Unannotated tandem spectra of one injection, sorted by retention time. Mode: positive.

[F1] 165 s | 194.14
99.9321=56 / 134.9836=189 / 137.9608=34 / 148.0436=35 / 149.1604=34 /
151.0742=160 / 152.9011=999 / 166.1194=71 / 171.0417=32 / 176.0303=144 /
176.9118=131 / 179.1179=35

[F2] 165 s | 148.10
68.0521=36 / 76.9743=45 / 86.0478=169 / 101.9405=359 / 103.9396=133 /
119.1241=44 / 120.9461=35 / 129.0655=139 / 130.0868=999

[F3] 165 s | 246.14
142.9481=37 / 171.1125=69 / 200.1084=194 / 204.9316=65 / 211.1073=38 /
227.9609=446 / 229.0368=999

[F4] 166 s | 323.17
173.1688=304 / 199.0753=86 / 207.0559=462 / 220.8044=47 / 225.0383=86 /
232.9720=147 / 234.9964=156 / 259.2515=110 / 267.3110=92 / 269.2944=44 /
271.7052=79 / 276.8986=849 / 282.2695=98 / 286.9919=586 / 293.0988=110 /
294.8106=86 / 295.7903=61 / 305.1285=999 / 305.8140=189 / 308.0139=560 /
314.1973=52

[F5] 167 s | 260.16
143.1493=31 / 170.9523=293 / 218.8705=116 / 242.1106=999 / 243.0901=713

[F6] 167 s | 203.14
131.9758=999 / 143.0011=39 / 156.9818=989 / 161.8952=42 / 184.9943=591

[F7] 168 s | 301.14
160.1714=36 / 172.9900=52 / 196.1459=34 / 213.0269=765 / 226.7664=32 /
237.1199=34 / 238.1251=33 / 242.1384=999 / 243.1599=46 / 253.1089=184 /
254.1273=42 / 255.0544=68 / 257.0593=118 / 259.1512=34 / 259.8920=67 /
264.9894=154 / 283.0123=87 / 286.1259=411

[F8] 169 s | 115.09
68.9590=155 / 72.8809=262 / 73.9209=350 / 86.9216=125 / 88.0607=272 /
93.8968=102 / 96.9389=999 / 97.9243=211

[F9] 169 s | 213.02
88.0231=146 / 95.0595=39 / 109.1021=81 / 110.8554=47 / 119.1146=34 /
129.0163=42 / 130.9228=55 / 135.0058=56 / 139.1102=54 / 163.1234=97 /
166.7943=999 / 169.0908=38 / 169.9153=63 / 171.9204=282 / 177.0979=155 /
194.1991=96 / 195.1360=318 / 196.0798=105

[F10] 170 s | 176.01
72.9992=30 / 85.9919=55 / 88.9428=50 / 102.0528=54 / 129.8887=159 /
132.0587=39 / 132.9960=75 / 139.9330=38 / 148.1010=49 / 152.9660=65 /
158.0335=999 / 159.0996=125

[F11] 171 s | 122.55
81.9441=217 / 91.0833=39 / 95.0103=304 / 96.1013=454 / 103.9081=999 /
104.8549=207 / 105.9631=135

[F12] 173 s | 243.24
198.0816=999 / 202.0363=103 / 204.9693=46 / 225.1313=103

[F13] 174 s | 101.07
59.0231=338 / 59.9176=999 / 71.9688=58 / 73.0150=177 / 73.9652=188 /
79.8769=142 / 83.0469=427 / 84.0029=95

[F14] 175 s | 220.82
132.0715=94 / 132.9784=178 / 173.0690=117 / 174.0675=519 / 174.9764=217 /
177.0419=62 / 179.0658=71 / 179.9568=59 / 192.1705=48 / 202.0498=488 /
202.9991=999 / 214.2738=83

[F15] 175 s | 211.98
80.9652=31 / 84.9747=96 / 95.0109=116 / 97.0643=52 / 108.9637=62 /
114.0313=65 / 123.1142=48 / 129.1398=81 / 134.1416=56 / 136.9538=53 /
147.1873=81 / 150.1751=42 / 151.0487=112 / 155.0713=42 / 161.2000=52 /
165.9054=150 / 169.1333=110 / 170.0965=217 / 170.8284=853 / 175.8232=150 /
188.9762=65 / 194.0040=999 / 195.1076=322 / 196.0594=60

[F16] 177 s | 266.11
129.0881=33 / 160.8931=46 / 167.1156=37 / 210.1003=50 / 217.0894=59 /
220.0066=242 / 220.8979=46 / 224.2817=139 / 224.8304=176 / 227.8679=157 /
229.9673=250 / 237.8749=111 / 242.9865=59 / 243.9090=52 / 247.8988=199 /
248.7664=999

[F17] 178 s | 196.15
71.9037=31 / 80.9167=52 / 95.0306=59 / 97.9829=31 / 135.0820=36 /
149.1793=40 / 150.0670=96 / 150.9902=152 / 154.9966=999 / 159.8754=31 /
160.9279=412 / 173.0204=43 / 178.0492=358 / 178.9848=434

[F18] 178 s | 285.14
197.0270=379 / 226.0883=625 / 238.9913=59 / 241.0123=364 / 243.7311=39 /
248.9558=50 / 267.1075=153 / 270.0499=999

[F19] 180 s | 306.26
145.1355=35 / 217.2399=32 / 264.8673=48 / 269.8801=114 / 270.9299=42 /
288.9811=999

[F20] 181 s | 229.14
110.9188=117 / 128.9571=283 / 141.0589=37 / 146.9405=403 / 186.9151=54 /
188.1291=65 / 193.2320=111 / 200.9716=62 / 211.0274=999 / 212.0909=60

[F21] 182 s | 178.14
57.0039=36 / 87.8820=999 / 115.9605=325 / 131.9621=152 / 136.1286=120 /
136.9935=167 / 141.8700=72 / 149.0289=61 / 149.9191=82 / 157.9996=201 /
160.0616=95 / 161.1561=94 / 166.8692=33

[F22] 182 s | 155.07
71.0443=51 / 72.9797=222 / 82.9908=37 / 83.9301=34 / 94.9968=160 /
96.0306=93 / 96.9834=58 / 108.9797=618 / 110.0653=40 / 110.8801=112 /
112.0456=223 / 112.9583=199 / 113.9434=542 / 119.1173=36 / 126.0138=33 /
126.9858=175 / 128.0476=90 / 134.0145=283 / 135.0347=34 / 137.0804=999 /
138.1147=156 / 146.0986=93

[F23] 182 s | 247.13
117.9492=999 / 184.0866=101 / 200.7736=37 / 229.0296=166 / 229.9947=430

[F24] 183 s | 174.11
59.0022=40 / 84.9435=105 / 91.0725=36 / 99.1240=43 / 99.8693=42 /
101.0855=32 / 105.9357=68 / 112.9150=105 / 113.9941=34 / 118.0570=298 /
127.9758=254 / 128.9119=111 / 129.9395=99 / 131.0233=153 / 131.9600=480 /
132.8421=958 / 146.1070=62 / 155.9902=793 / 156.9599=999 / 162.0550=133

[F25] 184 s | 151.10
88.9018=999 / 106.9583=116 / 109.8694=125 / 110.9724=34 / 129.9389=82 /
133.0098=924 / 133.9299=613

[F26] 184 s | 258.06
146.9022=33 / 202.0623=39 / 216.9594=999 / 221.9915=532 / 229.2427=40 /
239.2243=30 / 240.0622=321

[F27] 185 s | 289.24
97.0743=156 / 119.1226=38 / 144.9991=161 / 155.9483=45 / 159.1473=137 /
160.9178=55 / 198.9512=89 / 212.9185=90 / 214.0355=34 / 214.9805=134 /
216.1264=173 / 217.1226=45 / 221.0839=96 / 229.0639=84 / 235.1455=69 /
241.1531=94 / 243.1135=315 / 247.8135=355 / 253.1689=579 / 254.1450=206 /
266.1186=50 / 271.0325=999 / 271.9415=100

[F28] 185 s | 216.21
152.1722=41 / 160.0043=41 / 169.9181=183 / 170.9479=999 / 174.9033=512 /
188.9930=132 / 198.1380=355 / 199.1315=487

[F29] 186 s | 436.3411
149.1538=62 / 260.7342=74 / 278.8441=30 / 280.1525=43 / 305.0844=31 /
323.0283=37 / 333.0786=51 / 372.1908=183 / 390.0224=79 / 391.0695=209 /
391.9690=999 / 392.8185=43 / 395.9013=51 / 401.2739=197 / 402.1468=48 /
416.9502=46

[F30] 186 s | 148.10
59.9657=81 / 73.0833=39 / 74.0833=38 / 76.0269=143 / 85.9487=136 /
88.0642=813 / 99.9443=182 / 101.9957=999 / 103.9843=318 / 105.0070=207 /
106.9827=412 / 112.0205=589 / 114.8875=89 / 117.8896=92 / 120.0671=468 /
123.9496=83 / 126.9034=418 / 135.8960=512

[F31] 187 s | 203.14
85.9770=47 / 131.9689=999 / 157.0116=384 / 185.0385=304

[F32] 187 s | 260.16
170.9891=43 / 216.1611=37 / 218.9405=77 / 223.7714=192 / 242.0492=999 /
243.0882=730

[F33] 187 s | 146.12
99.9851=303 / 100.9015=50 / 101.8490=66 / 103.8705=352 / 110.1384=55 /
118.0853=77 / 119.0019=46 / 127.9278=999 / 128.9440=223 / 131.0912=63 /
134.1385=40

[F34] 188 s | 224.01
92.9627=66 / 120.9843=47 / 135.0392=57 / 155.9279=41 / 164.1587=47 /
164.9367=433 / 177.0711=453 / 178.0266=396 / 180.0352=108 / 182.8605=999 /
205.2122=90 / 205.9989=163 / 207.0907=87 / 218.7973=69

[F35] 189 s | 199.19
68.9492=32 / 78.9777=37 / 83.0406=57 / 83.9925=74 / 92.9919=44 /
93.9124=54 / 96.0339=69 / 97.0168=134 / 98.0271=82 / 99.9434=68 /
107.9290=46 / 110.9917=128 / 112.1384=51 / 121.1306=55 / 122.1112=112 /
125.0415=50 / 129.1395=37 / 152.9996=36 / 157.0482=51 / 157.9476=999 /
163.0629=128 / 181.0459=298

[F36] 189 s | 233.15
73.8925=124 / 132.0123=170 / 187.0909=570 / 215.0851=999

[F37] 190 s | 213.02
88.0380=120 / 129.9631=33 / 154.0844=45 / 155.0617=33 / 158.8762=52 /
160.9388=140 / 162.9344=85 / 166.0992=65 / 166.9983=430 / 170.1395=154 /
172.0088=171 / 194.1186=257 / 194.9866=999

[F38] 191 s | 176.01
71.0921=76 / 76.8954=36 / 88.9936=104 / 89.9470=66 / 114.9641=69 /
116.0598=51 / 117.9674=52 / 123.0901=46 / 123.9647=853 / 129.9944=191 /
130.8848=111 / 133.0887=92 / 134.0915=318 / 134.8752=257 / 144.0873=71 /
146.1185=105 / 149.1877=186 / 157.9178=999 / 159.0541=282

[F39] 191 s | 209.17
68.9277=286 / 73.0305=57 / 73.8913=34 / 103.1036=254 / 111.1277=52 /
113.1163=119 / 123.8873=36 / 127.0877=68 / 135.0988=106 / 136.9729=33 /
137.9681=41 / 151.0767=154 / 151.9576=44 / 153.1545=57 / 162.9319=571 /
165.1886=305 / 166.0296=85 / 166.9110=583 / 167.9701=999 / 172.9499=66 /
177.0925=47 / 178.0964=118 / 181.9552=82 / 185.1998=54 / 191.1072=772 /
192.0316=325 / 193.1478=195 / 193.9423=176 / 195.0900=195

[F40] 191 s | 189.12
132.0175=207 / 143.0430=999 / 147.9188=129 / 170.9550=544

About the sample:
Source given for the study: sea water
Acquired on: TSQ Vantage (Thermo Scientific)
Sample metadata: setting: coastal bay, surface water; method: reverse phase LC, TSQ Vantage SRM, ESI; material: surface seawater
Project: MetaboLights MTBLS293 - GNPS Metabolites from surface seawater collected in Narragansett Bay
